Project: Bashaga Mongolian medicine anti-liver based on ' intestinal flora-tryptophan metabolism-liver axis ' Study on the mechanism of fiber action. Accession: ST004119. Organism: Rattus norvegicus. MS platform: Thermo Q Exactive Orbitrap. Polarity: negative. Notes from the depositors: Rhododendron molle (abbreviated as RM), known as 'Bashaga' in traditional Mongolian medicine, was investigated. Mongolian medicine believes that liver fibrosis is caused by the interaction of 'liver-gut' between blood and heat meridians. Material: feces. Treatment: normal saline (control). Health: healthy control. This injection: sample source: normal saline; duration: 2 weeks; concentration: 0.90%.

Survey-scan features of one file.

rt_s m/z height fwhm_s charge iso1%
217 289.2021 1.5e5 11 - -
217 237.0763 1.3e5 13 - -
217 375.1201 1.3e5 9 - -
217 419.1848 1.3e5 19 - -
217 601.3052 1.2e5 41 - -
217 421.2813 1.2e5 29 - -
217 313.2021 1.1e5 9 - -
217 557.2787 1.1e5 28 - -
217 603.3204 9.3e4 30 - -
217 325.1308 9.2e4 19 - -
217 643.3347 9.0e4 11 - -
217 509.2755 6.7e4 15 - -
219 381.2284 4.3e5 17 - -
219 299.0926 4.3e5 9 - -
219 299.1864 3.8e5 26 - -
219 387.1488 3.7e5 23 - -
219 493.3007 3.6e5 11 - -
219 401.2182 3.3e5 53 - -
219 525.3074 3.2e5 30 1 28
219 420.2143 3.0e5 9 - -
219 409.2232 2.9e5 26 - -
219 514.2843 2.9e5 9 - -
219 408.2240 2.0e5 19 - -
219 259.1815 1.7e5 17 - -
219 452.2505 1.6e5 30 - -
219 499.3278 1.6e5 11 - -
219 253.1444 1.5e5 24 - -
219 569.3335 1.2e5 11 - -
219 500.2981 1.2e5 21 - -
219 567.3537 1.1e5 30 - -
219 313.1286 9.1e4 13 - -
219 423.2029 8.9e4 23 - -
219 510.3156 8.9e4 26 - -
219 153.0911 8.8e4 9 - -
219 375.2391 8.7e4 11 - -
221 235.0643 1.7e5 13 - -
221 395.2078 1.7e5 47 - -
223 515.3125 4.0e5 13 1 29
223 512.2684 2.2e5 11 - -
223 483.2374 1.7e5 9 - -
223 345.1353 1.4e5 13 - -
223 433.2445 1.3e5 32 - -
223 687.2696 1.1e5 17 - -
223 501.2857 9.2e4 13 - -
223 323.1503 7.5e4 19 - -
225 583.1821 4.3e5 9 - -
225 451.2699 4.0e5 11 1 25
225 430.2270 4.0e5 15 - -
225 537.3431 3.4e5 11 1 33
225 134.8639 3.1e5 28 - -
225 503.3014 3.1e5 23 1 34
225 391.2708 2.9e5 15 - -
225 259.0974 2.8e5 9 - -
225 355.1222 2.8e5 13 - -
225 482.2611 2.3e5 11 1 41
225 475.9466 2.1e5 13 - -
225 343.1202 1.8e5 11 - -
225 521.3121 1.7e5 34 - -
225 197.1176 1.6e5 11 - -
225 537.3078 1.6e5 26 - -
225 439.9697 1.6e5 11 - -
225 483.2062 1.5e5 38 - -
225 605.2976 1.5e5 13 - -
225 525.3433 1.5e5 22 - -
225 257.1757 1.5e5 13 - -
225 457.1905 1.5e5 17 - -
225 228.0746 1.2e5 28 - -
225 551.3592 1.2e5 11 - -
225 379.1429 1.2e5 38 - -
225 481.2803 1.1e5 24 - -
225 544.3129 1.0e5 24 - -
225 337.2022 9.8e4 30 - -
225 325.1658 9.6e4 30 - -
225 407.2440 9.5e4 13 - -
225 455.1746 9.0e4 28 - -
225 413.2179 8.5e4 30 - -
225 569.3693 7.8e4 24 - -
225 411.1476 6.5e4 26 - -
227 267.1602 4.2e5 22 1 18
227 443.3129 3.5e5 6 - -
227 509.3121 3.4e5 26 - -
227 325.2022 2.7e5 28 - -
227 549.3073 2.6e5 11 - -
227 309.1345 2.2e5 17 - -
227 437.9730 2.2e5 9 - -
227 507.2965 2.2e5 32 - -
227 253.0504 2.2e5 11 - -
227 344.1504 2.0e5 9 - -
227 135.9699 2.0e5 26 - -
227 407.3006 1.9e5 11 - -
227 136.8621 1.7e5 26 - -
227 379.2492 1.5e5 22 - -
227 329.1970 1.5e5 28 - -
227 341.1602 1.2e5 28 - -
227 369.1920 1.1e5 36 - -
227 489.2492 1.1e5 11 - -
227 519.2958 1.1e5 32 - -
227 505.2811 9.2e4 32 - -
227 377.1975 9.1e4 34 - -
227 415.2339 9.1e4 30 - -
227 331.2127 9.0e4 21 - -
227 395.2440 8.8e4 39 - -
227 391.2131 8.7e4 19 - -
227 352.2212 6.4e4 22 - -
229 351.1119 4.2e5 11 - -
229 363.2391 4.1e5 11 - -
229 353.2336 3.9e5 15 - -
229 274.1742 3.9e5 15 - -
229 255.1601 3.8e5 15 - -
229 199.1333 2.7e5 9 - -
229 183.1018 2.6e5 11 - -
229 505.3179 2.2e5 30 1 42
229 569.2789 1.7e5 13 - -
229 438.2711 1.5e5 32 - -
229 467.2108 1.5e5 19 - -
229 527.2678 1.3e5 19 - -
229 309.1707 1.3e5 17 - -
229 542.2974 1.2e5 24 - -
229 495.3330 1.1e5 35 - -
229 555.3535 1.1e5 32 - -
229 435.2055 1.1e5 17 - -
229 427.1430 1.0e5 15 - -
229 402.2221 1.0e5 17 - -
229 585.3095 8.4e4 26 - -
229 211.0971 8.1e4 22 - -
229 373.2234 8.0e4 24 - -
229 553.2452 7.8e4 11 - -
229 479.2654 7.3e4 17 - -
229 386.2267 6.0e4 19 - -
232 295.1551 2.5e5 15 - -
234 440.2760 4.4e5 9 - -
234 401.2545 4.1e5 17 - -
234 427.3178 4.0e5 9 - -
234 257.0819 3.7e5 9 - -
234 377.2811 3.6e5 9 - -
234 607.3141 2.5e5 11 - -
234 877.3665 2.4e5 15 - -
234 413.2569 2.3e5 13 - -
234 299.1289 2.1e5 13 - -
234 411.2040 1.5e5 22 - -
234 159.8777 1.3e5 24 - -
234 145.8611 1.2e5 19 - -
234 551.2683 1.1e5 11 - -
234 371.2074 1.0e5 36 - -
234 609.3293 1.0e5 24 - -
234 449.2760 9.3e4 9 - -
234 547.2931 6.1e4 17 - -
234 134.0461 5.5e4 103 - -
234 397.2597 4.4e4 22 - -
236 465.3220 3.6e5 13 1 29
236 371.2440 3.0e5 28 - -
236 463.3068 2.9e5 15 1 29
236 249.1129 2.7e5 9 - -
236 239.0923 2.6e5 13 - -
236 475.3065 2.3e5 11 - -
236 431.2290 1.9e5 24 - -
236 491.3019 1.8e5 28 - -
236 399.1848 1.6e5 9 - -
236 565.2470 1.3e5 11 - -
236 489.2866 1.2e5 22 - -
236 543.2626 1.1e5 39 - -
236 519.3336 1.1e5 17 - -
236 465.2869 9.9e4 13 - -
236 533.3120 9.3e4 26 - -
236 539.3592 8.6e4 22 - -
236 373.1689 7.8e4 13 - -
236 555.2626 7.7e4 41 - -
236 417.2284 6.8e4 28 - -
236 335.1866 6.2e4 13 - -
236 417.2493 5.3e4 15 - -
236 541.2839 5.3e4 9 - -
238 363.2180 4.1e5 13 1 25
238 365.2335 3.9e5 13 1 28
238 535.3279 3.2e5 15 1 33
238 403.2490 3.1e5 24 1 20
238 611.3447 2.9e5 13 1 38
238 466.2660 2.7e5 6 - -
238 164.8352 2.6e5 28 - -
238 477.2860 2.5e5 26 1 34
238 508.2528 2.4e5 6 - -
238 347.1513 2.3e5 13 - -
238 433.2593 2.3e5 13 - -
238 449.2545 2.2e5 13 1 32
238 393.2286 2.0e5 28 - -
238 213.1128 1.9e5 11 - -
238 493.3175 1.7e5 22 - -
238 569.3145 1.4e5 9 - -
238 347.1864 1.4e5 24 - -
238 421.2264 1.2e5 13 - -
238 345.1708 1.2e5 6 - -
238 303.1716 1.2e5 9 - -
238 413.1635 1.2e5 39 - -
238 311.1866 1.1e5 24 - -
238 355.2128 1.0e5 22 - -
238 580.2971 1.0e5 9 - -
238 109.0394 9.5e4 13 - -
238 473.2538 9.1e4 9 - -
238 111.0187 8.8e4 54 - -
238 414.2322 8.7e4 17 - -
238 221.0815 8.2e4 15 - -
238 507.3329 6.9e4 17 - -
238 331.1554 6.6e4 13 - -
238 451.2351 6.2e4 13 - -
238 529.2832 5.8e4 17 - -
238 447.2756 5.4e4 13 - -
238 325.1845 5.2e4 24 - -
240 523.1998 2.5e5 9 - -
240 461.2910 1.8e5 26 - -
240 435.2748 1.7e5 32 - -
240 467.2317 1.6e5 9 - -
240 359.2805 1.5e5 13 - -
240 401.2334 1.3e5 17 - -
240 465.2489 1.2e5 35 - -
240 399.1478 1.1e5 11 - -
240 307.1552 1.0e5 11 - -
240 449.2906 9.5e4 20 - -
245 102.9475 2.9e5 26 - -
245 293.1395 2.3e5 11 1 16
245 473.3270 1.7e5 7 - -
245 567.2992 1.4e5 11 - -
245 273.0768 1.3e5 11 - -
245 138.0185 7.1e4 11 - -
247 244.0436 3.9e5 7 - -
247 517.0988 3.6e5 7 - -
247 425.3021 2.9e5 9 - -
247 279.1602 2.8e5 9 - -
247 553.3385 2.1e5 9 1 35
247 475.2688 1.5e5 37 1 28
247 555.2986 9.4e4 22 - -
247 517.3170 8.5e4 35 - -
247 553.3200 8.1e4 7 - -
247 443.2570 7.6e4 11 - -
247 316.1168 6.8e4 15 - -
247 411.1855 6.3e4 20 - -
247 486.2247 5.8e4 13 - -
247 211.1335 5.7e4 11 - -
247 372.2384 3.5e4 11 - -
247 307.1917 2.5e4 9 - -
249 271.1341 4.3e5 7 - -
249 503.3381 2.3e5 9 1 46
249 429.3332 1.7e5 9 - -
249 367.2489 1.4e5 15 - -
249 507.2052 1.3e5 7 - -
249 137.0345 3.9e4 57 - -
249 523.3640 3.7e4 35 - -
249 349.1683 3.3e4 28 - -
251 186.8969 4.0e5 17 - -
251 355.2492 1.5e5 13 - -
251 497.3486 1.1e5 13 - -
251 277.1080 1.0e5 13 - -
251 181.1227 7.0e4 11 - -
251 331.1552 4.8e4 7 - -
251 430.1973 3.3e4 11 - -
253 413.1242 3.1e5 11 1 23
253 293.1066 3.1e5 11 - -
253 245.8946 2.6e5 15 - -
253 553.2841 2.4e5 11 1 27
253 347.1864 1.8e5 11 - -
253 485.2908 1.8e5 11 - -
253 255.8222 1.4e5 37 - -
253 476.1200 1.3e5 7 - -
253 211.0971 1.1e5 7 - -
253 801.3380 9.5e4 9 - -
253 153.1275 8.3e4 7 - -
253 357.2284 5.9e4 13 - -
253 374.1048 4.3e4 13 - -
253 271.1916 4.1e4 17 - -
253 361.1664 3.3e4 24 - -
256 357.0618 3.6e5 9 - -
256 581.2789 1.7e5 11 1 28
256 191.9456 1.4e5 18 - -
256 401.2541 7.4e4 11 - -
256 129.9746 6.5e4 17 - -
256 448.3067 5.7e4 9 - -
256 171.0655 4.0e4 33 - -
256 163.0391 3.9e4 20 - -
258 373.1690 2.2e5 22 - -
258 323.1862 2.1e5 13 - -
258 815.5669 8.7e4 9 - -
258 487.2366 7.8e4 41 - -
258 551.1945 6.2e4 13 - -
258 473.2753 3.2e4 13 - -
260 343.1190 6.4e4 6 - -
262 501.3223 3.2e5 9 1 36
262 115.0388 3.5e4 35 - -
262 504.3046 3.2e4 18 - -
264 457.9549 2.6e5 13 - -
264 459.9516 2.4e5 13 - -
264 941.5103 1.9e5 9 1 65
264 421.9782 1.2e5 13 - -
264 423.9746 9.2e4 7 - -
264 565.2475 8.6e4 9 - -
264 419.2799 7.9e4 13 - -
264 525.2885 4.0e4 11 - -
264 457.2962 4.0e4 9 - -
264 371.2074 3.3e4 28 - -
264 151.0390 3.1e4 31 - -
266 287.2228 2.6e5 9 - -
266 453.2348 2.2e5 9 - -
266 567.2994 1.1e5 11 - -
266 459.2752 1.0e5 15 - -
266 392.1827 9.9e4 15 - -
266 279.6142 7.9e4 15 - -
266 500.2981 4.4e4 9 - -
266 535.2730 4.0e4 13 - -
266 374.1723 3.9e4 13 - -
266 505.2804 3.4e4 9 - -
266 352.2213 3.1e4 48 - -
266 467.2108 3.1e4 20 - -
266 345.1717 1.9e4 18 - -
269 671.2752 4.0e5 9 1 41
269 503.3381 3.8e5 9 1 36
269 211.1334 3.0e5 9 - -
269 359.2803 2.8e5 11 1 16
269 346.0593 2.7e5 9 - -
269 341.1968 2.4e5 11 - -
269 675.3061 1.9e5 11 1 32
269 167.1432 1.8e5 9 - -
269 339.1271 1.7e5 7 - -
269 473.2912 1.6e5 11 1 23
269 321.1706 1.5e5 11 - -
269 369.0912 1.5e5 9 - -
269 356.0063 1.4e5 7 - -
269 394.2443 1.1e5 11 - -
269 861.2443 9.8e4 7 - -
269 474.9992 8.8e4 7 - -
269 399.2369 8.5e4 13 - -
269 385.1680 6.8e4 18 - -
269 417.2644 5.9e4 18 - -
269 459.3118 5.1e4 18 - -
269 197.7979 3.7e4 44 - -
269 439.1795 3.6e4 24 - -
269 417.2299 2.9e4 15 - -
269 547.2931 2.8e4 13 - -
269 553.3746 2.7e4 50 - -
269 149.0233 2.6e4 20 - -
271 379.2126 1.2e5 11 - -
271 221.0815 1.1e5 13 - -
271 526.3204 9.3e4 9 1 43
271 279.7967 5.0e4 59 - -
271 425.2548 1.9e4 28 - -
273 409.1722 3.5e5 9 1 17
273 299.1863 1.7e5 11 - -
273 552.3182 8.4e4 11 - -
273 363.1816 6.1e4 18 - -
273 177.0912 5.7e4 24 - -
273 484.2794 4.4e4 11 - -
273 393.2647 4.1e4 15 - -
273 280.6218 2.9e4 13 - -
273 326.2055 2.4e4 26 - -
273 557.3121 1.9e4 11 - -
275 408.7885 5.6e4 9 - -
275 314.8175 4.9e4 39 - -
275 855.4734 3.9e4 11 - -
275 130.0399 3.7e4 76 - -
275 263.8662 3.2e4 55 - -
275 559.3486 3.2e4 18 - -
275 218.8680 3.1e4 15 - -
275 179.9355 2.9e4 48 - -
275 486.2938 2.5e4 18 - -
275 551.3039 2.4e4 15 - -
278 293.1395 2.7e5 9 - -
278 911.5005 1.4e5 9 1 51
278 517.3172 8.7e4 13 - -
278 415.2339 5.4e4 11 - -
278 539.3031 5.0e4 18 - -
278 221.8420 3.9e4 42 - -
278 372.2475 3.5e4 39 - -
278 180.8302 3.3e4 46 - -
280 521.3484 2.2e5 11 1 34
280 795.4532 8.8e4 9 - -
280 337.2021 6.8e4 22 - -
280 324.1899 3.9e4 37 - -
280 251.8457 2.7e4 46 - -
280 116.0242 2.0e4 83 - -
280 107.0238 1.7e4 24 - -
282 245.8946 2.6e5 55 - -
282 253.1444 2.3e5 26 1 13
282 331.1553 9.8e4 11 - -
282 407.1500 9.5e4 9 - -
282 241.1443 9.3e4 20 - -
282 323.1534 8.4e4 11 - -
282 333.2073 8.3e4 9 - -
282 399.1842 8.0e4 18 - -
282 397.1682 5.4e4 39 - -
282 249.8488 4.6e4 42 - -
282 493.2803 4.6e4 15 - -
282 506.3204 3.1e4 13 - -
282 395.2075 3.0e4 20 - -
282 433.2957 2.8e4 15 - -
282 473.2545 2.4e4 15 - -
282 507.2051 2.2e4 13 - -
282 127.8691 2.2e4 15 - -
282 551.3228 2.2e4 35 - -
284 498.2896 3.4e5 9 - -
284 285.2072 4.3e4 13 - -
284 263.1288 4.0e4 9 - -
284 529.2833 3.1e4 35 - -
284 196.9059 2.9e4 50 - -
284 211.9208 2.7e4 26 - -
